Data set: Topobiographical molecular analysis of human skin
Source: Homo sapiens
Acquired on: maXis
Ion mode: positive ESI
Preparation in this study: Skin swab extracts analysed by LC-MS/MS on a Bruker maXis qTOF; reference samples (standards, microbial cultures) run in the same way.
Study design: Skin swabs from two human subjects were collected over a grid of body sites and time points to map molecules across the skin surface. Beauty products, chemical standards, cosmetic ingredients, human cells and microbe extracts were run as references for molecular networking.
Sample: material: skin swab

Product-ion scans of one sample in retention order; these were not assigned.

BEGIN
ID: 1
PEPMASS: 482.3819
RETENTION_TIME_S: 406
#M/Z RA
133.0846 141
177.1105 102
283.1729 429
284.1760 99
315.2849 49
465.3777 999
466.3796 253
467.3839 46
END

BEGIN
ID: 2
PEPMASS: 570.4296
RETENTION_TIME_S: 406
#M/Z RA
133.0851 155
177.0883 55
177.1111 127
221.1385 182
265.1655 79
271.2602 77
315.2868 111
316.2942 64
353.2169 42
371.2246 327
372.2320 53
510.4198 53
553.4286 999
554.4338 361
555.4366 73
END

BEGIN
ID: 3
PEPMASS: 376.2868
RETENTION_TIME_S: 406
#M/Z RA
105.0323 537
106.0364 47
111.0427 171
112.0484 61
129.0518 337
133.0847 96
147.0641 88
177.0895 999
178.0932 85
183.0994 257
195.1202 233
197.1154 59
201.1100 176
215.1250 98
255.1568 177
255.1932 366
256.1986 47
278.0972 56
341.2675 257
342.2716 75
359.2798 64
360.2817 53
END

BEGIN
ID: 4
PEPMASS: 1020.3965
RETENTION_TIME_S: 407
#M/Z RA
177.0898 116
521.2140 999
522.2166 270
523.2185 48
END

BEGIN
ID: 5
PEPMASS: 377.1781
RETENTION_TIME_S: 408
#M/Z RA
105.0325 365
111.0426 88
129.0525 73
133.0840 96
177.0898 999
178.0926 92
183.1002 143
195.1210 102
201.1095 89
255.1563 57
END

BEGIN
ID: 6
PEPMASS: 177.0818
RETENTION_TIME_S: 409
#M/Z RA
105.0323 999
106.0361 126
123.0430 223
124.0407 78
130.1230 63
134.0738 75
148.1186 57
END

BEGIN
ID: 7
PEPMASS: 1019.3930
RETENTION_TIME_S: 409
#M/Z RA
177.0897 115
521.2140 999
522.2162 237
523.2186 53
END

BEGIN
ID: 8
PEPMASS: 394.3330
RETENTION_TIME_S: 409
#M/Z RA
105.0317 64
127.1477 62
133.0837 145
177.0917 54
177.1103 90
183.2108 82
195.1221 999
196.1255 180
271.2698 49
334.2945 48
377.3238 831
378.3295 381
379.3344 72
END

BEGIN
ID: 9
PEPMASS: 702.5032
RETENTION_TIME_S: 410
#M/Z RA
105.0334 365
114.0981 226
133.0856 347
163.0750 747
177.0953 321
177.1074 365
193.1241 217
222.1502 217
309.1809 278
315.2857 382
355.2770 234
365.1391 339
369.2767 243
370.2645 234
393.1638 208
503.3108 373
504.3142 226
641.4725 252
649.4990 373
685.5050 955
686.5151 999
687.5186 287
END

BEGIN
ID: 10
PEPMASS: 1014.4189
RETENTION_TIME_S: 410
#M/Z RA
105.0320 146
177.0899 559
178.0928 100
377.1942 121
499.2325 69
516.2573 338
517.2595 106
518.2576 50
521.2136 999
522.2161 175
END

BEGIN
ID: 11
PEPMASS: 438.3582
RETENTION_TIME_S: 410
#M/Z RA
133.0842 231
134.0875 46
145.1235 63
151.0968 79
177.1105 173
209.0921 143
227.1017 215
227.2392 71
228.1078 47
229.1955 51
239.1480 992
240.1507 156
241.1493 69
271.2683 46
349.2489 51
367.2563 159
421.3511 999
422.3551 257
423.3559 87
END

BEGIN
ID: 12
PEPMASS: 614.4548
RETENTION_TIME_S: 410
#M/Z RA
127.1471 68
133.0846 174
177.1096 163
183.2083 58
221.1362 103
265.1635 139
271.2610 92
272.2617 56
309.1937 46
315.2903 80
327.2006 76
337.1079 46
371.2280 46
397.2307 43
415.2505 237
416.2546 73
465.3799 42
597.4554 999
598.4620 259
599.4608 118
END

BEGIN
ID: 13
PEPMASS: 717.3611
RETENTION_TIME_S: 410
#M/Z RA
111.0416 244
123.0771 120
129.0510 182
155.1061 103
201.1107 235
223.0933 219
241.0995 157
255.1600 190
265.1518 128
305.0758 107
351.2502 149
441.2029 178
473.2672 285
474.2786 157
475.2911 107
495.2545 999
496.2566 227
499.2854 128
513.2626 822
514.2758 310
515.2625 120
681.4822 124
END

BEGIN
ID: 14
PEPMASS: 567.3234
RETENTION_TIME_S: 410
#M/Z RA
125.1324 83
133.0826 195
135.1041 74
141.1610 74
177.1105 333
183.2076 144
265.1635 90
271.2672 109
273.1723 77
315.2842 317
318.1949 90
327.1977 189
327.2631 77
346.2662 86
353.2107 77
371.2270 653
372.2300 144
421.2025 93
475.3137 160
509.4105 134
553.4287 999
554.4319 413
END

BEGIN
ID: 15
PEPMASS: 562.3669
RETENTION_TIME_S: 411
#M/Z RA
111.0425 214
129.0545 187
178.0889 171
201.1102 894
202.1130 159
255.1943 677
256.2025 155
273.1647 152
273.2047 416
327.2515 435
328.2571 218
329.1573 583
330.1651 175
345.2644 455
347.1688 155
401.2130 393
402.2225 202
455.2976 257
473.3085 999
474.3116 264
527.3557 163
545.3654 467
END

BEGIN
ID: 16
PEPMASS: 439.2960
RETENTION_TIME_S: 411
#M/Z RA
133.0839 261
134.0899 45
144.0766 43
146.1242 48
153.0284 61
163.1311 91
177.1102 170
178.1119 103
183.2095 75
199.1267 50
209.0934 71
227.1017 308
239.1472 999
240.1504 191
286.7908 48
315.2934 57
349.2481 78
367.2574 146
399.0715 61
421.3503 534
422.3568 209
423.3551 60
END

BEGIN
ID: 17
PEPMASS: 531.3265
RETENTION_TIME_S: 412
#M/Z RA
101.0583 112
111.0439 103
129.0529 186
201.1093 384
202.1158 61
273.1673 711
274.1706 128
313.2355 999
314.2369 171
315.2418 44
331.2437 50
401.2164 402
402.2187 108
513.3391 273
514.3491 75
END

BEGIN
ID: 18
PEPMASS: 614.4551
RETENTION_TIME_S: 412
#M/Z RA
105.0325 67
113.1295 61
133.0840 216
134.0898 64
177.1096 227
183.2081 144
221.1364 112
277.1163 93
315.2849 181
327.1996 107
353.2261 72
367.1079 91
377.1882 91
401.2107 69
415.2513 349
416.2550 75
421.2085 139
509.3952 99
597.4526 999
597.6476 69
598.4550 354
599.4681 125
END

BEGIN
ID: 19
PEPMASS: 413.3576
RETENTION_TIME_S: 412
#M/Z RA
105.0324 290
111.1216 61
116.0579 61
119.0845 69
131.0845 79
132.0919 51
145.0493 49
159.1113 88
177.0900 999
177.1334 51
178.0922 98
201.1131 59
201.1582 79
213.1631 73
215.2144 57
231.1678 57
233.1894 61
283.2427 104
395.3668 475
396.3639 145
411.2423 67
411.3626 102
END

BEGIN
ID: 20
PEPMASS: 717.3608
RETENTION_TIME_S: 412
#M/Z RA
105.0327 302
111.0438 532
129.0549 208
177.0925 359
201.1102 402
241.0981 510
245.1263 251
273.1687 345
313.1546 424
359.2754 251
369.2544 194
468.2145 208
473.2807 273
474.2725 208
475.2859 223
495.2557 999
496.2600 295
513.2645 755
533.3921 201
645.4743 208
663.4868 223
679.4111 216
END

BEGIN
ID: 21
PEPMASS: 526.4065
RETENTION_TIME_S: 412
#M/Z RA
133.0829 153
134.0874 60
177.1084 142
183.2089 115
221.1365 99
239.1453 57
265.1609 60
271.2643 119
309.1893 50
315.2855 82
327.2004 710
328.2030 101
421.3464 41
509.4030 999
510.4056 295
511.4096 124
524.2324 69
END

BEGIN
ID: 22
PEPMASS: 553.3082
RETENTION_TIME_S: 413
#M/Z RA
105.0314 409
127.1486 373
133.0834 794
155.1119 277
161.1141 277
163.0758 265
177.1087 638
178.0939 265
201.1142 517
221.1370 361
227.2369 265
243.2280 277
265.1547 505
273.1654 313
314.2384 397
315.2808 313
323.1789 265
371.2267 999
377.1907 277
395.1685 277
401.2097 289
503.3433 289
END

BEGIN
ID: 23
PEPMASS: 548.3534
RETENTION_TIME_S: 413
#M/Z RA
101.0583 224
111.0432 248
123.0438 115
129.0516 327
177.0888 188
201.1096 536
202.1116 139
255.1908 148
273.1682 581
274.1690 136
313.2361 999
314.2396 188
329.1562 294
330.1587 121
331.2516 166
345.2617 164
401.2158 627
402.2134 176
403.2182 121
513.3408 560
531.3523 233
548.3578 145
END

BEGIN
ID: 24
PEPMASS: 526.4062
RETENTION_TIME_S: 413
#M/Z RA
133.0845 116
177.1092 141
183.2084 67
184.2108 43
205.1870 42
221.1368 118
265.1623 60
271.2591 63
283.1720 54
315.2854 77
327.1995 442
328.2026 82
509.4030 999
510.4054 236
511.4111 71
523.2162 95
END

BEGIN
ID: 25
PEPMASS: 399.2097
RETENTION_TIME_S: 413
#M/Z RA
105.0324 322
123.0416 45
177.0894 999
178.0935 181
201.1095 46
END

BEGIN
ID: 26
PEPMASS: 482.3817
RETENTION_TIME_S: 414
#M/Z RA
133.0842 178
157.1211 66
177.0906 81
177.1099 96
178.0944 44
183.2078 41
221.1349 61
271.2609 65
283.1731 608
284.1765 88
315.2859 56
465.3769 999
466.3802 253
467.3825 54
END

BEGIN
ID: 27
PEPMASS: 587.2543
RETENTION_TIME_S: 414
#M/Z RA
104.8779 161
105.0323 629
107.0904 217
123.1145 182
128.0605 161
129.0569 161
165.0878 224
177.0900 999
178.0948 370
243.1569 196
263.1209 168
273.1653 245
306.1327 168
313.1962 175
349.1857 168
377.1925 259
378.2028 252
384.2541 210
409.3427 210
423.1988 182
501.2583 168
585.2612 328
END

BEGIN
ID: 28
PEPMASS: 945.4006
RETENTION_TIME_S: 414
#M/Z RA
105.0312 353
111.0426 223
129.0549 212
177.0888 999
178.0934 294
183.0977 188
201.1108 517
345.1422 212
369.1478 200
377.1914 247
399.1825 212
402.2208 229
423.1932 370
424.1937 212
545.2406 241
569.2516 435
599.2813 359
799.3923 194
823.4095 294
824.4158 259
941.4946 659
943.5073 188
END

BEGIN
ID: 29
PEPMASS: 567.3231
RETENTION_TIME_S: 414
#M/Z RA
111.0425 311
123.0395 238
129.0546 152
133.0855 265
177.0891 999
178.0903 225
201.1038 165
202.1121 146
227.0902 146
243.1578 781
244.1602 238
295.6832 192
367.6900 152
371.2238 245
377.1942 562
378.1955 258
381.2254 152
443.2606 245
474.1790 152
505.2322 232
553.4388 463
554.4302 152
END

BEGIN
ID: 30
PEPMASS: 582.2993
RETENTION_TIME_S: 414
#M/Z RA
101.0587 119
105.0325 416
111.0439 167
149.0587 73
171.0921 100
177.0889 999
178.0929 111
243.1566 635
244.1649 197
267.1551 81
281.2455 189
377.1925 705
378.1989 248
421.2074 119
422.2124 84
423.2163 103
443.2643 305
444.2672 124
445.2745 100
523.2709 113
547.3680 84
565.3051 103
END
